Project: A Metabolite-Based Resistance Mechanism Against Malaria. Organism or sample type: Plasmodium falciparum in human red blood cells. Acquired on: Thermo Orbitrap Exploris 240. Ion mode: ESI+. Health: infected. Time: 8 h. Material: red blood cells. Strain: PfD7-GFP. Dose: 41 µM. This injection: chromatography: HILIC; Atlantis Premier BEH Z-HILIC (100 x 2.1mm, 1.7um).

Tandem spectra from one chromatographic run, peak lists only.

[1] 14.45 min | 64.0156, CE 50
strong (>30%): 40.7593 41.5118 44.7115

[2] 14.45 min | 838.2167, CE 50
strong (>30%): 110.0714 120.0809 180.1372 212.8654 369.7205 429.4568

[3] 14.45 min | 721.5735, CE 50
strong (>30%): 484.9601 639.6859

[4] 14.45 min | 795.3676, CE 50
strong (>30%): 87.1854 203.9772 391.0766

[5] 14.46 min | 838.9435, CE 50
strong (>30%): 110.0715 120.0807 295.7060 394.0169 415.0465 446.9587 642.2233

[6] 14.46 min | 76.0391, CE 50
strong (>30%): 42.8720 46.3852 47.5810 48.0144 63.3507 66.2746 72.8348 76.0391

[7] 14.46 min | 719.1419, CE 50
strong (>30%): 83.0694 106.9624 136.0628 145.0374 194.0126 352.9041 393.7636

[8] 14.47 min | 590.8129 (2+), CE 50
strong (>30%): 129.1019 143.3253 228.4331 867.0518 923.8426

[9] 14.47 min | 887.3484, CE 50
strong (>30%): 110.0713 129.1024 539.6588
medium (5-30%): 107.0380

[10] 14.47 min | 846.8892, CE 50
strong (>30%): 790.3471

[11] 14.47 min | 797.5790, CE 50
strong (>30%): 560.2803 654.3618 720.4260 767.4312 768.4508 794.1121

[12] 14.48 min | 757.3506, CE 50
strong (>30%): 415.2535 637.3436 709.4045

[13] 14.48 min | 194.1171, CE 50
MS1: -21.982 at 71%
strong (>30%): 135.0440 194.1176
medium (5-30%): 58.0652 107.0495 160.8591

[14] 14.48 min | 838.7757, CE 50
strong (>30%): 110.0712 120.0807 138.1597 231.1207

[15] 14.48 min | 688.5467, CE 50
strong (>30%): 84.0809 86.0965 110.0713 120.0803 130.9033 146.1234 200.9324 326.8874 386.4662

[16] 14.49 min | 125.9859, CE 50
strong (>30%): 42.1780 63.3628 63.8389 65.3917 67.8705 69.4071 72.8077 80.3124 84.9597 90.3000 108.0444

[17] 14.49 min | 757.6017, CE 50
strong (>30%): 587.9692 654.3593 714.3692 754.9054

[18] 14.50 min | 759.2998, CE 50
strong (>30%): 433.3551 740.6417

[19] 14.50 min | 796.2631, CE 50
strong (>30%): 436.1926

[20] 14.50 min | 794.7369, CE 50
strong (>30%): 87.7695 127.8579 190.2730 201.6325 220.6085 228.4222 399.6637 467.4526

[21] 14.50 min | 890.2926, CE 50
strong (>30%): 524.2446 553.3098 654.3586 655.3711 726.3875 767.4474 768.4532 820.4809 866.5126
medium (5-30%): 412.2261 570.2917 637.3494 725.3925 854.4669

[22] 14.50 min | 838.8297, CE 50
strong (>30%): 110.0711 136.0760 436.7117 679.9008

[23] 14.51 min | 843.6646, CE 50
strong (>30%): 432.9908 654.3614 767.4421

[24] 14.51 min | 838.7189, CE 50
strong (>30%): 110.0715 120.0804 608.5107
medium (5-30%): 255.1617 372.2723

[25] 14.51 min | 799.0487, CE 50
strong (>30%): 798.6508 2159.7600 4245.3931

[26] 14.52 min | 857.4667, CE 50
strong (>30%): 468.5337 855.5153

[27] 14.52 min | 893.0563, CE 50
strong (>30%): 402.7572 654.3494 767.4398

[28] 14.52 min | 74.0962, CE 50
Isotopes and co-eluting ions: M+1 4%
strong (>30%): 74.0963
medium (5-30%): 46.0650

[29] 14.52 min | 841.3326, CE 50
strong (>30%): 400.1605 553.3099 554.2875 654.3598 655.3594 656.3692 749.4417 767.4464 768.4359 772.4261 820.4703
medium (5-30%): 546.2615 772.9227 807.4208

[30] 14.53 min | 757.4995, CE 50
strong (>30%): 403.1610 440.7948 565.2090 592.5497 654.3577

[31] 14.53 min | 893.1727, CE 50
strong (>30%): 583.2924 767.4489 773.4437

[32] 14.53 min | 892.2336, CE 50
strong (>30%): 420.2254 654.3643

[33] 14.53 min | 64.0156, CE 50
strong (>30%): 42.1390 42.4408 42.8689 43.2805 44.2816 46.6829 46.8513 47.7247 50.3057 50.9907 54.6226 56.6779 60.4831 62.3963

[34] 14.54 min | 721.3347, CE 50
strong (>30%): 454.8806

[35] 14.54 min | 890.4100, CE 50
strong (>30%): 400.1653 445.2060 467.1910 553.3082 654.3593 655.3710 693.3862 726.3973 749.4394 767.4439 772.9280 813.4160 840.4341 866.5036

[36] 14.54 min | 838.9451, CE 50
strong (>30%): 110.0710 120.0803 141.0644 331.3962 397.7902

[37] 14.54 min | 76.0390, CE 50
strong (>30%): 48.8168 59.5539 76.0392

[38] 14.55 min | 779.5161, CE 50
strong (>30%): 84.0446 84.0807 86.0963 110.0720 129.1020 450.1973

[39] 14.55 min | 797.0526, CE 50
strong (>30%): 524.2467 553.3051 591.8339 654.3614 693.3856 749.4575 767.4434 768.4481
medium (5-30%): 468.2016

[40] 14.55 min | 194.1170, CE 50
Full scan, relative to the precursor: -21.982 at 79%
strong (>30%): 58.0651 135.0437 194.1171
medium (5-30%): 78.9200 107.0494

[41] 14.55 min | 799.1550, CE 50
strong (>30%): 482.9965

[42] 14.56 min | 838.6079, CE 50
strong (>30%): 110.0713 179.0653 309.2100 357.3203 370.8259 499.1653

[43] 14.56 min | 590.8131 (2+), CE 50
strong (>30%): 129.1024 139.7440

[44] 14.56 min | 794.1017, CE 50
strong (>30%): 591.6689

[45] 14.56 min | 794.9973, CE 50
strong (>30%): 106.8445 347.4144 393.9224 771.4308

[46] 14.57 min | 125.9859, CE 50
strong (>30%): 66.4930 84.9598 85.2578 108.0443 120.2122

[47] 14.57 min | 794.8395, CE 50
strong (>30%): 110.0719 409.4545 569.5780 752.6541

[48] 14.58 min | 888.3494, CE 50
strong (>30%): 110.0714
medium (5-30%): 106.1152 273.1336 380.8916 409.6664 614.2695

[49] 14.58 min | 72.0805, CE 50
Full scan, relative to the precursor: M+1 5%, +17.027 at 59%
strong (>30%): 72.0807
weak (<5%): 55.0542

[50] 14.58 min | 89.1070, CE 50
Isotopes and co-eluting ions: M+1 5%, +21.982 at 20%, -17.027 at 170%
strong (>30%): 72.0807

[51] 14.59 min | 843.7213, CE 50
strong (>30%): 654.3584

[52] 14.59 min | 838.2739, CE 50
strong (>30%): 94.2523 118.1215 154.0204 228.4249

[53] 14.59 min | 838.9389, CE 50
strong (>30%): 110.0714 120.0807 129.1021 734.1645

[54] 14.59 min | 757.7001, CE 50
strong (>30%): 867.5304 888.0497 1029.8892 1054.5903 4197.0669 4990.3975

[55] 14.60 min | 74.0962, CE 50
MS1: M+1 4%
strong (>30%): 74.0963
medium (5-30%): 46.0650

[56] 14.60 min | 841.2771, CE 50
strong (>30%): 467.1883 497.2140 524.2473 553.3096 554.2834 654.3555 767.4437 768.4443 772.4260 772.9250 820.4826 829.4761
medium (5-30%): 655.3581 773.4208

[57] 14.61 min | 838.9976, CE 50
strong (>30%): 110.0710 120.0804 134.8773 195.0626 724.7509

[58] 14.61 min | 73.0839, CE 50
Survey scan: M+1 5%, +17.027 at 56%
strong (>30%): 73.0839
medium (5-30%): 47.9799 62.5670

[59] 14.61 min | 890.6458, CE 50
strong (>30%): 553.3106 654.3542 655.3646 749.4349 767.4363 768.4453 866.5079
medium (5-30%): 466.2733 467.1894 693.3899 772.4147 775.4254 820.4766 831.4525

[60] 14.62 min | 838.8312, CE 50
strong (>30%): 110.0715 120.0806
medium (5-30%): 129.1009 495.4975

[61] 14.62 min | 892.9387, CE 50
strong (>30%): 767.4533 869.4791

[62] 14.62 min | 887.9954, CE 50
strong (>30%): 737.8519

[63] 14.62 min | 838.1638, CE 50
strong (>30%): 104.8874 236.8557 422.2208 588.3857 612.8720

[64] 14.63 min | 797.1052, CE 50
strong (>30%): 466.2769 467.1859 524.2441 553.3106 637.3386 654.3600 767.4483 768.4533 772.4120 772.9230
medium (5-30%): 417.2119 479.2731 737.4016

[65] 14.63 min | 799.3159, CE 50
strong (>30%): 408.7127 445.2040 606.3767 654.3531

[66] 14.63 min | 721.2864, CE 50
strong (>30%): 719.3852

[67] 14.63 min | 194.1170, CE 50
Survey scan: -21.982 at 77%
strong (>30%): 135.0439 194.1174
medium (5-30%): 58.0652 107.0489

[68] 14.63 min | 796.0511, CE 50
strong (>30%): 461.2314 767.4499

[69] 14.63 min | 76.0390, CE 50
strong (>30%): 40.4489 76.0393

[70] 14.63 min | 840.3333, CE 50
strong (>30%): 686.8854

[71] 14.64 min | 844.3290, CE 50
strong (>30%): 546.2641

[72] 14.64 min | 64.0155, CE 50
strong (>30%): 50.7554 52.6154 55.9669

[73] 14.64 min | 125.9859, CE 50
strong (>30%): 43.5000 44.3696 54.3641 67.1377 84.9598 108.0443

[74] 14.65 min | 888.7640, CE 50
strong (>30%): 110.0716 120.0808 129.1024 405.1964 567.1414 586.0615 644.7318
medium (5-30%): 233.1445

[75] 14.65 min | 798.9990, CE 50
strong (>30%): 486.7776 598.5228 648.5366

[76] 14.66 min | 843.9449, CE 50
strong (>30%): 518.3173 561.6799 636.9239

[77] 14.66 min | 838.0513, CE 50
strong (>30%): 110.0711 213.0289 234.2337 385.0462 824.0910

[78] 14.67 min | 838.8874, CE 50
strong (>30%): 110.0710 228.4318
medium (5-30%): 120.0812 120.7785 157.7781 752.6567

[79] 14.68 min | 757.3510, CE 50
strong (>30%): 654.3677 728.3941 735.4852

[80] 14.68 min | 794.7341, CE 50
strong (>30%): 495.7051

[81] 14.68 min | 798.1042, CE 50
strong (>30%): 574.1592 677.9670

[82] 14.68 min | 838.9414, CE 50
strong (>30%): 110.0712 129.1022
medium (5-30%): 181.3117 181.3425 240.5175

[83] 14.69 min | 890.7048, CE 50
strong (>30%): 467.1843 524.2492 553.3134 654.3569 655.3618 749.4448 767.4428 768.4489 772.4308 820.4868 866.5092 867.5137
medium (5-30%): 441.1943 750.4374

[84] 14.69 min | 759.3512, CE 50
strong (>30%): 426.0024 623.9219

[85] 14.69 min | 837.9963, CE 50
strong (>30%): 664.4461

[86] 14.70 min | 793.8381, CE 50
strong (>30%): 97.0217 357.8725 468.8122 535.1014 548.0935

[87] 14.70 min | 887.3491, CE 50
strong (>30%): 110.0705 183.2229 236.1965 423.4110

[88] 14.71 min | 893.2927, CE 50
strong (>30%): 447.1927 638.8287 654.3568 767.4521

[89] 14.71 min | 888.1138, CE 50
strong (>30%): 110.0712 120.0806 129.1021 163.1403

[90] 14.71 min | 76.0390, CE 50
strong (>30%): 47.1705 53.4384 76.0393

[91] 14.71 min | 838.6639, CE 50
strong (>30%): 92.0589 110.0712 121.9608 158.9695 226.9359 359.4141 459.7249 635.2639
